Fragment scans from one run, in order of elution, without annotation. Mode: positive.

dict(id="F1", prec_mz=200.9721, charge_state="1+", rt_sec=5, peak_mz=[55.935, 90.948, 102.948, 128.951, 131.974, 135.945, 137.964, 146.961, 149.985, 153.958, 155.975, 158.961, 159.969, 176.981, 177.957, 177.980, 200.972], RelativeIntensity=[11, 14, 14, 53, 15, 13, 11, 41, 9, 15, 100, 10, 7, 9, 61, 11, 18])

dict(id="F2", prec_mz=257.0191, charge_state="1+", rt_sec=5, peak_mz=[84.960, 111.089, 115.979, 140.068, 189.032, 210.922], RelativeIntensity=[10, 100, 6, 26, 32, 8])

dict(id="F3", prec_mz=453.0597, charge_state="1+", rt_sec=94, peak_mz=[61.054, 72.034, 72.081, 106.899, 110.071, 120.081, 200.984, 210.044, 220.028, 233.276, 236.023, 238.038, 246.007, 256.048, 264.017, 265.021, 282.028, 283.031, 300.038, 385.720, 453.060], RelativeIntensity=[1, 1, 2, 1, 2, 7, 1, 2, 5, 2, 3, 24, 7, 13, 87, 3, 100, 3, 2, 2, 29])

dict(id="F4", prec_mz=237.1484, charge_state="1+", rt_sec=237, peak_mz=[67.055, 69.070, 79.054, 81.070, 93.070, 95.049, 95.086, 107.049, 107.085, 109.065, 109.101, 121.065, 135.080, 149.060, 159.117, 177.127, 181.086, 191.143, 207.066, 219.139, 220.133, 237.146], RelativeIntensity=[10, 5, 5, 11, 10, 9, 19, 12, 9, 5, 9, 12, 73, 11, 5, 30, 100, 11, 9, 8, 17, 58])

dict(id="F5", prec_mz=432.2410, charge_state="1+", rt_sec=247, peak_mz=[67.054, 69.070, 81.070, 95.085, 107.085, 109.101, 118.086, 119.085, 121.101, 145.101, 146.027, 147.117, 159.117, 240.106, 253.194, 258.117, 293.210, 304.121, 395.292, 413.305, 414.232, 432.238], RelativeIntensity=[33, 83, 50, 53, 31, 44, 32, 35, 41, 40, 100, 31, 45, 88, 33, 42, 83, 60, 31, 34, 83, 85])

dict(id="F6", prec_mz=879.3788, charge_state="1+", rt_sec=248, peak_mz=[72.081, 117.034, 145.028, 177.055, 178.058, 201.055, 248.128, 256.060, 265.154, 291.065, 298.107, 323.091, 324.095, 394.166, 411.191, 422.160, 439.186], RelativeIntensity=[3, 2, 25, 100, 4, 4, 5, 2, 3, 6, 2, 29, 2, 1, 6, 3, 18])

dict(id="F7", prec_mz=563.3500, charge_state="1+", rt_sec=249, peak_mz=[86.097, 116.071, 170.102, 177.055, 179.044, 203.241, 209.081, 273.120, 319.124, 466.196, 563.352], RelativeIntensity=[13, 9, 6, 9, 6, 7, 10, 10, 11, 11, 100])

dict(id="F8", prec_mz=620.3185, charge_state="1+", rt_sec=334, peak_mz=[230.042, 231.046, 413.266, 620.320], RelativeIntensity=[100, 5, 13, 14])

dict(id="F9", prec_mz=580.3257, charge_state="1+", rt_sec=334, peak_mz=[81.070, 95.085, 105.070, 144.944, 145.100, 146.060, 159.117, 161.133, 162.055, 163.059, 190.050, 199.149, 208.061, 209.062, 213.164, 229.056, 245.154, 255.115, 267.123, 355.263, 356.265], RelativeIntensity=[2, 5, 3, 2, 2, 9, 5, 2, 100, 3, 40, 3, 79, 3, 3, 2, 3, 3, 3, 43, 4])

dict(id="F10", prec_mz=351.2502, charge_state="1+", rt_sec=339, peak_mz=[55.054, 60.036, 69.070, 71.086, 81.070, 95.086, 99.079, 255.090, 265.987, 269.104, 316.867, 333.170, 351.251], RelativeIntensity=[2, 2, 1, 2, 3, 2, 2, 4, 2, 2, 2, 3, 100])

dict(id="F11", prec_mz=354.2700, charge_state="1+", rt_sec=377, peak_mz=[55.950, 67.055, 69.070, 71.086, 81.070, 92.896, 93.070, 95.085, 99.080, 107.086, 119.085, 123.044, 133.101, 147.117, 179.034, 197.044, 275.149, 296.045, 335.248, 354.270], RelativeIntensity=[9, 14, 12, 23, 22, 11, 12, 21, 18, 19, 10, 16, 11, 19, 26, 13, 11, 10, 21, 100])

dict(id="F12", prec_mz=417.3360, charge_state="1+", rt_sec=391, peak_mz=[67.055, 69.070, 81.070, 83.086, 95.085, 97.065, 107.086, 109.101, 119.086, 121.101, 123.044, 133.101, 134.027, 135.117, 147.116, 149.096, 159.117, 177.127, 256.263, 381.316, 399.325, 417.340], RelativeIntensity=[11, 37, 39, 9, 47, 100, 22, 36, 14, 14, 59, 23, 10, 11, 22, 25, 22, 67, 29, 35, 56, 56])

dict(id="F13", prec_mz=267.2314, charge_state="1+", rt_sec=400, peak_mz=[57.034, 67.054, 69.070, 81.070, 83.086, 85.065, 93.070, 95.086, 107.085, 109.101, 121.101, 123.117, 135.117, 139.111, 161.133, 175.148, 177.163, 183.117, 220.907, 231.211, 249.221, 267.234], RelativeIntensity=[59, 23, 15, 56, 14, 17, 13, 54, 20, 66, 37, 100, 22, 16, 13, 15, 25, 22, 17, 36, 20, 66])

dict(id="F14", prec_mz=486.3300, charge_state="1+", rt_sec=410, peak_mz=[83.085, 95.086, 123.044, 132.906, 213.088, 300.282, 337.271, 337.312, 338.274, 486.332], RelativeIntensity=[1, 2, 13, 1, 2, 2, 88, 3, 9, 100])

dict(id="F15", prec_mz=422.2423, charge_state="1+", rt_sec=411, peak_mz=[81.070, 95.085, 98.984, 109.101, 121.101, 149.058, 150.065, 161.133, 165.091, 172.049, 201.164, 217.121, 218.127, 231.136, 271.166, 273.182, 274.185, 295.165, 309.182, 363.230, 378.250, 422.243], RelativeIntensity=[1, 3, 2, 1, 1, 6, 3, 1, 1, 4, 2, 1, 1, 2, 2, 71, 6, 1, 1, 1, 4, 100])

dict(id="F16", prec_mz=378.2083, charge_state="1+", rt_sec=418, peak_mz=[57.071, 71.086, 72.937, 89.060, 90.948, 121.101, 151.021, 173.962, 257.081, 265.089, 333.151, 335.166, 336.172, 337.182, 338.186, 353.176, 355.192, 356.195, 363.681, 378.209], RelativeIntensity=[3, 2, 8, 4, 4, 2, 2, 2, 2, 2, 10, 48, 2, 100, 9, 7, 59, 4, 2, 38])

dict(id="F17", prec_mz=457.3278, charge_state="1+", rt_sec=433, peak_mz=[81.070, 91.941, 95.085, 107.085, 111.013, 121.102, 165.055, 165.091, 181.086, 199.075, 321.276, 322.280, 457.327], RelativeIntensity=[2, 1, 2, 1, 1, 1, 3, 3, 6, 2, 38, 13, 100])

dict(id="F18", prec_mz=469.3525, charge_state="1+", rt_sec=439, peak_mz=[83.975, 98.984, 115.037, 123.044, 155.010, 158.815, 173.022, 209.145, 312.954, 384.855, 402.791, 469.350], RelativeIntensity=[4, 6, 36, 17, 32, 4, 6, 4, 4, 4, 4, 100])

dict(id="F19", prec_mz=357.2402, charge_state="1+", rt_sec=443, peak_mz=[81.070, 86.097, 107.086, 121.101, 169.101, 175.795, 181.161, 236.163, 256.898, 331.342, 340.266, 357.239], RelativeIntensity=[5, 2, 3, 4, 2, 2, 2, 2, 3, 3, 5, 100])

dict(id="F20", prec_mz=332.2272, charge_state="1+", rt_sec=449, peak_mz=[55.935, 71.086, 72.937, 90.947, 99.080, 187.112, 281.098, 329.120, 332.227], RelativeIntensity=[1, 5, 2, 3, 3, 2, 2, 3, 100])

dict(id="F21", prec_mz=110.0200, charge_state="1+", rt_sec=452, peak_mz=[55.055, 67.055, 69.070, 72.937, 77.999, 81.070, 86.006, 87.004, 88.004, 90.948, 96.009, 97.010], RelativeIntensity=[2, 15, 1, 2, 7, 4, 3, 100, 6, 2, 12, 4])

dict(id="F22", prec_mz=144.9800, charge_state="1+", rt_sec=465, peak_mz=[62.929, 103.956, 105.070, 117.070, 120.965, 121.966, 144.982], RelativeIntensity=[19, 11, 1, 2, 2, 100, 5])

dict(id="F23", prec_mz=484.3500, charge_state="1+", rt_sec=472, peak_mz=[54.941, 67.957, 118.849, 142.938, 321.276, 322.277, 444.311, 484.349], RelativeIntensity=[1, 1, 1, 9, 53, 3, 2, 100])

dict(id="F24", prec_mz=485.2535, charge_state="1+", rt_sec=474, peak_mz=[71.019, 118.096, 142.938, 232.048, 298.290, 422.793, 485.254], RelativeIntensity=[3, 3, 18, 3, 4, 5, 100])

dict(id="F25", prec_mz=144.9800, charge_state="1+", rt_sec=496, peak_mz=[62.929, 80.940, 103.956, 120.965, 121.966, 122.970, 144.982], RelativeIntensity=[21, 1, 10, 1, 100, 1, 5])

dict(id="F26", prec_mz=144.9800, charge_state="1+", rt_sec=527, peak_mz=[62.929, 80.940, 103.956, 121.966, 122.969, 144.982], RelativeIntensity=[20, 1, 10, 100, 1, 6])

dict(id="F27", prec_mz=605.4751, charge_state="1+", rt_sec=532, peak_mz=[63.067, 192.837, 201.832, 307.224, 308.227, 321.240, 605.475], RelativeIntensity=[2, 2, 3, 39, 3, 16, 100])

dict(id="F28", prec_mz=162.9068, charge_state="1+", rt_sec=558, peak_mz=[54.925, 105.034, 107.085], RelativeIntensity=[26, 100, 65])

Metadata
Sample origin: Homo sapiens
Instrument: Q Exactive
Preparation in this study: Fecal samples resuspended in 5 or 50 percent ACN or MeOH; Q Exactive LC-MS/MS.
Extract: 50% methanol
Material: feces
Data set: Fecal characterization test dataset
